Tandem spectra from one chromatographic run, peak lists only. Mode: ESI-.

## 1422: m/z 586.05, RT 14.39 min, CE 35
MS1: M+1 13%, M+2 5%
mz	rel. int.
199.9636	4.6
304.0117	19.6
378.0680	4.0
385.3229	4.7
396.1237	9.6
421.2723	2.3
466.0528	4.0
482.0662	6.5
525.5189	5.3
526.1442	23.7
542.3134	100.0
568.2725	7.8
569.4332	2.6

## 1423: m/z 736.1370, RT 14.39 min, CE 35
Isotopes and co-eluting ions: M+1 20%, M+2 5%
mz	rel. int.
334.0355	16.0
376.1896	4.3
394.1422	50.9
454.0121	27.8
616.2307	22.3
658.2415	2.0
676.1654	100.0

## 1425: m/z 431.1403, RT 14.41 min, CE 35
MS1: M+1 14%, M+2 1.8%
mz	rel. int.
143.0155	3.2
160.9700	100.0
178.9075	26.0
262.2116	2.2
262.9531	6.2
280.9051	4.8
341.0060	29.0

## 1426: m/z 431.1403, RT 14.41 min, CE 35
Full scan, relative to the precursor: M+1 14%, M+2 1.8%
mz	rel. int.
143.0088	3.3
160.9494	100.0
162.0638	9.4
178.9692	25.8
180.0248	2.7
262.9122	4.2
280.9255	4.4
340.9645	49.5
341.9977	2.7
385.2481	3.0

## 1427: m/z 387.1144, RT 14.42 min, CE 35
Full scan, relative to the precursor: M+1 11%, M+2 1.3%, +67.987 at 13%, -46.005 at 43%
mz	rel. int.
131.0848	2.1
160.9766	75.9
179.0056	12.4
251.2166	4.0
252.7425	2.1
257.0162	2.3
259.1564	21.8
262.7757	2.4
280.9103	6.3
298.6922	3.4
326.2182	2.9
327.0372	3.4
340.9724	100.0
342.3396	20.3
343.0213	10.8

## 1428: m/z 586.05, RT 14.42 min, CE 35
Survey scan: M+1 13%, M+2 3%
mz	rel. int.
200.0173	4.8
288.0724	2.5
304.0264	18.5
341.3830	2.2
378.2559	2.4
385.3425	3.1
396.1123	7.0
436.2819	2.6
465.8979	4.5
482.1123	5.3
496.0276	2.7
526.0549	32.2
542.3511	100.0
568.1868	7.4
569.3444	2.5

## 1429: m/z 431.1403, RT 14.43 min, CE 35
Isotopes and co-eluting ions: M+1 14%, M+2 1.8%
mz	rel. int.
143.0123	2.9
160.9684	100.0
161.9963	43.0
162.9547	31.7
178.8872	30.2
180.0605	10.8
181.0873	10.0
264.8982	4.3
282.2780	2.3
283.0299	5.4
340.9957	16.9
342.0532	19.6
343.0460	27.4
372.9961	4.7
415.1452	7.7

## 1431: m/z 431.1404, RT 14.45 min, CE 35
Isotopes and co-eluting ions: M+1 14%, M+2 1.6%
mz	rel. int.
143.0219	2.7
160.9809	100.0
178.9834	23.9
262.8997	4.8
280.8345	5.2
323.1317	2.8
341.1045	34.9

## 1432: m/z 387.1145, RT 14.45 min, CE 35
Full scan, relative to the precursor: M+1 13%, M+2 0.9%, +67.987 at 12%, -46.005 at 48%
mz	rel. int.
160.9628	91.9
179.0016	20.1
218.0810	2.5
234.7529	2.1
258.9763	33.7
263.0412	3.3
323.0598	2.2
327.0839	10.1
328.9567	2.1
340.9847	100.0
342.2527	17.5
343.1244	2.5
344.9950	2.2
366.4182	2.0
369.1186	12.2

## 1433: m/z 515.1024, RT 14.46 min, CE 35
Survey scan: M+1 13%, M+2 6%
mz	rel. int.
172.8711	36.0
288.9318	20.4
307.0248	2.0
349.1283	8.8
387.2784	3.2
391.2170	2.3
408.1967	8.1
408.8630	27.2
424.2921	3.8
425.1166	2.6
431.1976	22.5
437.3380	2.3
468.9302	100.0
496.1000	2.4
497.1351	3.0

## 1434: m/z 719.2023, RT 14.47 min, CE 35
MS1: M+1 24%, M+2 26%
mz	rel. int.
214.0083	24.3
317.1982	60.6
375.2224	66.7
377.0596	100.0
491.2385	28.4
509.0323	16.4
527.0526	26.3
539.3651	35.0
583.3845	39.8
620.9882	14.5
629.0445	55.7
634.3692	19.6
635.0941	19.1
658.1238	41.8
683.1884	19.1
688.6577	16.6
700.0162	52.1
701.6021	20.0

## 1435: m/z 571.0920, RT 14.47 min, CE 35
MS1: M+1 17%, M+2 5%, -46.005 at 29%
mz	rel. int.
166.8913	2.0
190.9986	17.2
228.9191	100.0
274.8261	4.3
348.8130	2.7
386.9126	2.2
390.9814	4.0
409.1215	15.6
451.1240	2.3
493.1154	6.3
511.0189	24.3
524.8005	2.3

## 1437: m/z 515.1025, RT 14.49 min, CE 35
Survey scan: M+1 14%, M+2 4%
mz	rel. int.
172.8446	33.6
198.9974	2.6
231.0553	2.9
232.1786	2.7
270.9775	2.1
289.0193	13.6
306.9250	5.2
349.0399	15.7
386.2365	2.1
387.1447	2.1
390.8194	6.6
407.9142	3.2
408.7499	15.7
425.1584	2.2
431.0287	9.8
468.9504	100.0
494.7725	2.7
496.2910	3.1

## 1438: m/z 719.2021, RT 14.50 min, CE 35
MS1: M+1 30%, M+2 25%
mz	rel. int.
303.0302	35.6
357.8882	11.3
376.3091	75.7
377.1516	100.0
467.3603	18.1
521.5529	16.4
527.2598	49.7
538.7017	50.1
551.2319	10.4
553.0096	32.5
557.7958	11.8
563.0331	23.7
568.6567	24.1
579.1350	15.9
621.0599	32.0
628.8322	13.4
655.6019	33.5
701.3264	73.3

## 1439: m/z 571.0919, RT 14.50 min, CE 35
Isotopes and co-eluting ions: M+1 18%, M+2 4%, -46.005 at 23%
mz	rel. int.
191.0201	19.3
228.9887	100.0
274.7971	3.4
330.7441	3.2
390.9810	6.3
409.0503	14.6
451.1344	5.1
493.1116	6.0
510.5734	3.9
511.1808	18.8

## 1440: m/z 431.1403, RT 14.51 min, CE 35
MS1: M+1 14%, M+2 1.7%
mz	rel. int.
160.9805	100.0
161.9876	34.3
162.9506	26.4
178.9595	27.2
179.9531	8.7
180.9604	9.7
263.9613	5.9
280.9464	3.8
283.0008	2.1
305.0285	2.7
313.1385	3.4
323.9340	5.9
340.9587	9.8
342.1389	29.6
343.0971	25.7
373.0045	3.0
387.0603	2.4

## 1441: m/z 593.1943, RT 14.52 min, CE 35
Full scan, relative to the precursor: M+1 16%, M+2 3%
mz	rel. int.
178.9636	4.2
251.0822	67.4
323.1433	2.8
341.0836	16.5
424.8256	18.3
431.1482	2.3
442.7101	3.6
503.0468	100.0
504.9233	2.6
547.1470	2.2
574.4128	3.1

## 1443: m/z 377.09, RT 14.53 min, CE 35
mz	rel. int.
143.0337	6.6
160.9028	100.0
179.0570	46.0
203.0806	3.0
262.9973	4.9
280.9840	4.1
303.0670	5.7
340.6681	2.4
341.2820	5.5

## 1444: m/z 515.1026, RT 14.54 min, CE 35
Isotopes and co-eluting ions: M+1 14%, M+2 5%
mz	rel. int.
171.0329	3.5
172.7998	46.2
280.7236	2.2
288.9067	25.9
306.9161	4.9
349.1254	14.3
390.7414	16.7
406.9534	2.2
408.2204	13.0
408.9329	18.9
424.9641	6.2
431.0048	13.3
455.1283	9.2
469.0057	100.0
496.7924	3.1

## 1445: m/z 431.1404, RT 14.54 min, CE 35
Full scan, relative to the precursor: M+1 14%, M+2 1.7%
mz	rel. int.
142.9713	3.0
144.0564	5.1
160.9382	100.0
162.0163	43.3
163.0542	34.1
178.9742	25.4
179.9417	9.2
180.9735	10.6
313.0915	3.1
341.0647	5.7
342.0697	23.1
343.0479	26.0
372.9920	14.2
387.1170	3.8

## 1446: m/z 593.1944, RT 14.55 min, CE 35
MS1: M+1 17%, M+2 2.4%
mz	rel. int.
178.9068	5.3
251.0758	53.5
340.9097	14.9
424.9384	10.1
431.0771	3.2
443.0745	2.0
463.8017	2.2
472.8672	3.7
485.0256	3.5
502.5511	15.7
503.2064	100.0

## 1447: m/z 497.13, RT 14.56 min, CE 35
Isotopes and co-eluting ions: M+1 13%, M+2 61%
mz	rel. int.
154.9798	100.0
191.0226	3.3
259.9816	2.7
263.0116	6.6
360.9526	2.6
385.3460	2.7
393.1064	3.6
399.2479	3.2
407.0798	20.3
413.2338	3.4
419.0431	2.7
429.2362	3.3
432.7488	2.6
436.0838	8.8
437.0945	16.5
450.7215	7.6
452.8929	3.8
479.2579	4.3

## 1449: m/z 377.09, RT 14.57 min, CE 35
mz	rel. int.
143.0469	7.3
161.0089	100.0
178.9288	49.8
202.9417	2.1
263.1467	2.9
281.0612	3.8
303.1128	3.3
332.3656	2.1
340.9872	6.3

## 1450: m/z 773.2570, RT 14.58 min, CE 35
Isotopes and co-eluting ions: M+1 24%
mz	rel. int.
429.8729	49.3
431.0432	47.3
470.3879	15.4
569.5627	15.3
581.7740	12.5
586.2241	17.2
655.0312	17.8
675.6033	100.0
727.3778	20.5
729.4598	52.1

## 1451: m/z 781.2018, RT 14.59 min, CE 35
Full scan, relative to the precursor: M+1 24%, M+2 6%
mz	rel. int.
364.9756	85.1
368.3767	42.9
392.0836	28.2
421.2481	20.4
439.3828	35.4
454.4434	18.5
498.4506	100.0
624.9810	65.9
645.3645	35.6
647.5353	54.4
652.8894	43.1
653.4973	37.5
666.6108	22.4
690.8275	89.8
692.8135	74.2
707.2006	82.8
744.8224	22.3
762.4950	36.0

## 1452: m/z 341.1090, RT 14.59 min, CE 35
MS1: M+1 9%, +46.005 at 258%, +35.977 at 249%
mz	rel. int.
112.8889	2.9
155.1204	3.6
160.8729	12.3
185.2191	7.5
199.0422	22.0
213.0135	68.3
229.1285	2.7
237.0420	100.0
245.2325	2.7
249.2021	3.2
251.0066	13.6
264.7841	2.5
273.1220	9.0
279.1551	26.4
280.8590	17.5
297.0275	18.0
305.0440	7.7
323.0921	20.3

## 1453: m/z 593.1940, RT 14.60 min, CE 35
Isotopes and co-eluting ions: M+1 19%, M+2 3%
mz	rel. int.
251.0858	45.9
268.8623	2.2
340.2672	2.4
341.0800	11.8
442.0612	4.3
443.0214	3.7
485.2646	2.7
502.5095	5.3
503.2533	100.0
547.0388	6.2

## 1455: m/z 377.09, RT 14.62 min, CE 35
mz	rel. int.
143.0440	6.7
161.0173	100.0
178.9187	37.0
263.1561	2.8
302.9154	3.6
340.9286	7.3

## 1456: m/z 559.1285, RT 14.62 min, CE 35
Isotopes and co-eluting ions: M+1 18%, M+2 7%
mz	rel. int.
198.9173	2.7
216.9391	100.0
275.1179	5.9
276.1737	8.3
308.1727	2.1
378.2606	2.2
430.8990	2.6
443.5403	2.1
454.1154	2.5
462.9984	2.3
467.9222	3.1
469.0933	52.9
498.1540	4.7
498.8007	3.9
528.7498	4.7

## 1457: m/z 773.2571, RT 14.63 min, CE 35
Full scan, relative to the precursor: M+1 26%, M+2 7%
mz	rel. int.
352.3981	35.4
411.2712	26.9
519.9824	35.4
587.8959	68.3
648.9832	89.6
682.7479	33.3
711.1774	100.0
726.9464	24.8
737.0544	31.1
747.6915	96.6

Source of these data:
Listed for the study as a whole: food metagenome, blank sample
MS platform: LTQ-FT (Thermo Fisher Scientific)
Sample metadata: organism: food metagenome; food: Yogurt
Dataset: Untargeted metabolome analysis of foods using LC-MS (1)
